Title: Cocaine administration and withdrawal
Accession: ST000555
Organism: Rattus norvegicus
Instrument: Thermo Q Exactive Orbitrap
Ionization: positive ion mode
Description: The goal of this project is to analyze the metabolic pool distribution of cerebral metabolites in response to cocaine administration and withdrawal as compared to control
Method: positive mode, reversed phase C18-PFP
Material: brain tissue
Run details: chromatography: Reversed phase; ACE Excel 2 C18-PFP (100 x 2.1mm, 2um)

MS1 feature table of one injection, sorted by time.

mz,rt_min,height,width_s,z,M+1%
227.0,1.85,4.5e4,3,-,-
333.8,1.85,4.4e4,2,-,-
264.0,1.85,3.3e4,2,-,-
824.6,1.85,2.9e4,2,-,-
282.9,1.85,2.8e4,3,-,-
713.7,1.86,7.2e4,2,-,-
362.1,1.86,7.0e4,3,-,-
246.1,1.86,5.6e4,2,-,-
243.4,1.86,5.4e4,2,1,27
389.4,1.86,3.1e4,4,-,-
309.9,1.86,2.9e4,2,-,-
264.9,1.86,4.8e4,2,1,29
353.1,1.86,2.7e4,7,-,-
277.1,1.87,5.3e4,2,1,29
251.1,1.87,4.1e4,2,-,-
525.9,1.87,4.0e4,1,-,-
100.2,1.87,3.7e4,5,-,-
361.1,1.88,4.5e4,6,-,-
195.1,1.89,6.5e4,4,-,-
203.1,1.89,6.1e4,2,-,-
250.2,1.89,3.0e4,4,-,-
160.1,1.90,4.1e4,3,-,-
490.1,1.91,3.3e4,3,1,33
418.1,1.91,7.7e4,2,1,30
352.1,1.91,6.3e4,7,-,-
95.4,1.91,4.8e4,3,-,-
478.8,1.91,4.3e4,2,-,-
428.6,1.92,5.6e4,2,-,-
257.1,1.93,9.3e4,2,-,-
385.0,1.93,8.9e4,3,1,19
223.1,1.94,8.0e4,3,-,-
536.4,1.94,3.8e4,2,-,-
189.2,1.95,1.2e5,2,1,19
212.1,1.95,1.0e5,3,-,-
219.1,1.95,5.8e4,2,-,-
226.2,1.95,5.1e4,2,-,-
105.2,1.95,3.5e4,20,-,-
343.1,1.95,3.0e4,2,1,30
298.1,1.95,5.4e4,3,1,30
246.1,1.95,3.7e4,2,-,-
165.0,1.96,4.3e4,4,-,-
150.1,1.97,1.1e5,2,-,-
249.2,1.97,9.0e4,9,-,-
264.0,1.97,3.8e4,2,-,-
351.5,1.97,3.3e4,3,-,-
260.1,1.98,4.0e4,2,-,-
234.1,1.98,3.9e4,4,-,-
280.9,1.99,5.6e4,2,-,-
594.1,1.99,5.3e4,2,1,38
602.6,2.00,8.1e4,2,-,-
492.1,2.00,4.7e4,2,1,35
319.1,2.00,4.4e4,2,-,-
242.1,2.00,4.4e4,2,1,23
320.1,2.00,3.0e4,2,-,-
437.4,2.00,2.8e4,2,-,-
601.9,2.00,5.3e4,3,-,-
382.1,2.01,5.3e4,3,-,-
740.7,2.02,1.0e5,2,1,25
473.2,2.02,6.8e4,3,-,-
184.1,2.02,4.9e4,3,-,-
519.9,2.02,4.6e4,2,-,-
714.3,2.03,5.8e4,3,-,-
203.1,2.03,4.1e4,3,-,-
447.0,2.03,3.6e4,2,-,-
768.0,2.03,3.2e4,3,1,56
475.0,2.03,3.2e4,2,1,30
489.0,2.03,3.1e4,2,-,-
442.5,2.03,3.0e4,2,-,-
380.3,2.03,5.8e4,2,1,36
698.9,2.03,3.9e4,2,-,-
342.0,2.04,9.2e4,2,1,23
257.1,2.04,8.4e4,2,-,-
201.1,2.04,4.7e4,3,-,-
428.0,2.04,3.7e4,2,-,-
546.0,2.04,2.8e4,2,1,44
409.5,2.04,2.8e4,2,-,-
232.1,2.05,5.7e4,2,-,-
95.4,2.05,5.5e4,3,-,-
578.1,2.05,4.0e4,2,1,34
231.1,2.05,3.0e4,3,-,-
233.2,2.05,2.9e4,3,-,-
212.1,2.05,1.1e5,2,-,-
229.0,2.05,6.7e4,3,-,-
665.7,2.05,4.6e4,2,-,-
213.0,2.05,4.3e4,5,-,-
209.2,2.05,4.1e4,13,-,-
264.0,2.05,3.8e4,2,1,25
625.9,2.05,3.3e4,5,-,-
351.3,2.05,3.0e4,3,-,-
95.7,2.06,9.2e4,4,-,-
210.0,2.06,7.0e4,3,-,-
551.0,2.07,8.8e4,2,1,28
261.1,2.07,6.3e4,2,1,24
293.3,2.07,3.0e4,2,-,-
429.1,2.07,2.9e4,2,1,27
438.8,2.08,1.2e5,2,1,12
329.3,2.08,3.1e4,3,-,-
290.4,2.08,2.8e4,3,-,-
195.1,2.08,8.0e4,13,-,-
145.2,2.08,7.7e4,19,-,-
152.1,2.08,4.2e4,18,-,-
591.1,2.08,3.5e4,2,1,25
143.2,2.08,2.8e4,19,-,-
368.1,2.09,1.0e5,3,1,23
403.2,2.10,1.2e5,2,1,24
469.3,2.10,8.9e4,2,1,18
625.1,2.10,4.8e4,3,-,-
357.8,2.11,1.2e5,2,1,22
374.7,2.11,5.7e4,2,-,-
375.8,2.11,4.7e4,2,-,-
295.1,2.11,3.7e4,2,-,-
259.0,2.12,4.0e4,4,-,-
393.2,2.12,3.2e4,2,1,32
180.2,2.14,7.4e4,19,-,-
80.3,2.14,5.0e4,18,-,-
187.0,2.14,4.0e4,19,-,-
218.1,2.14,3.0e4,3,-,-
252.2,2.14,3.0e4,2,-,-
228.2,2.15,4.0e4,8,-,-
360.2,2.15,3.7e4,2,1,30
253.2,2.15,6.6e4,2,1,24
280.0,2.15,5.2e4,4,-,-
288.1,2.15,2.9e4,3,-,-
182.1,2.15,2.8e4,11,-,-
340.1,2.17,2.7e4,4,-,-
404.9,2.17,7.3e4,2,1,28
436.0,2.17,6.9e4,1,1,26
192.2,2.17,6.2e4,3,-,-
193.2,2.17,4.4e4,2,-,-
216.2,2.17,2.9e4,9,-,-
836.7,2.17,2.8e4,1,-,-
300.3,2.18,7.5e4,1,-,-
301.3,2.18,5.0e4,3,-,-
599.5,2.18,2.7e4,2,1,56
413.0,2.18,1.2e5,1,-,-
400.0,2.19,6.8e4,2,1,27
507.7,2.19,4.9e4,2,1,22
822.2,2.19,4.9e4,3,-,-
391.9,2.19,4.2e4,2,-,-
715.0,2.19,3.5e4,2,-,-
338.9,2.19,3.3e4,3,-,-
716.2,2.19,3.2e4,1,1,52
430.9,2.20,1.1e5,2,1,31
264.8,2.20,4.7e4,2,-,-
266.0,2.20,4.5e4,2,-,-
869.9,2.20,3.5e4,2,1,55
872.0,2.20,3.0e4,2,-,-
223.1,2.20,1.1e5,2,-,-
117.2,2.20,7.9e4,4,-,-
281.1,2.20,7.8e4,2,1,19
95.3,2.20,6.0e4,4,-,-
82.9,2.20,5.0e4,4,-,-
317.9,2.20,4.8e4,2,-,-
335.5,2.20,4.7e4,3,-,-
134.1,2.20,3.3e4,2,-,-
443.2,2.20,2.8e4,2,-,-
83.1,2.21,3.4e4,2,-,-
391.0,2.21,3.0e4,2,-,-
313.1,2.21,2.9e4,2,-,-
99.1,2.21,2.9e4,23,-,-
164.1,2.22,6.3e4,2,-,-
261.2,2.22,3.8e4,2,-,-
350.7,2.22,3.7e4,2,-,-
239.2,2.22,3.2e4,3,-,-
147.1,2.23,4.2e4,3,-,-
123.1,2.24,2.7e4,29,-,-
80.3,2.25,4.0e4,19,-,-
168.1,2.25,8.3e4,2,-,-
295.1,2.25,6.0e4,2,-,-
441.9,2.25,3.8e4,2,1,39
464.9,2.26,1.2e5,2,1,19
301.3,2.27,1.0e5,2,1,31
229.2,2.27,4.6e4,4,-,-
367.9,2.28,1.2e5,3,1,10
324.0,2.28,4.2e4,3,-,-
246.0,2.28,2.9e4,3,-,-
481.9,2.29,5.1e4,2,-,-
764.6,2.29,4.5e4,2,-,-
174.1,2.29,2.9e4,19,-,-
296.1,2.30,4.5e4,2,1,33
221.2,2.31,3.0e4,11,-,-
292.2,2.31,2.8e4,3,-,-
300.3,2.32,8.5e4,2,-,-
222.1,2.32,4.9e4,3,-,-
253.2,2.32,3.1e4,5,-,-
226.0,2.33,1.0e5,2,-,-
242.9,2.33,3.4e4,3,-,-
356.0,2.33,3.3e4,2,-,-
306.2,2.34,7.5e4,2,1,23
194.1,2.34,5.9e4,3,-,-
176.0,2.34,3.9e4,3,-,-
225.2,2.34,3.0e4,4,-,-
159.1,2.34,3.7e4,5,-,-
172.1,2.35,5.1e4,3,-,-
137.2,2.35,3.3e4,3,-,-
295.1,2.36,5.7e4,3,-,-
231.1,2.36,2.9e4,3,-,-
469.3,2.36,2.9e4,3,1,22
87.2,2.36,6.5e4,19,-,-
185.2,2.36,4.9e4,17,-,-
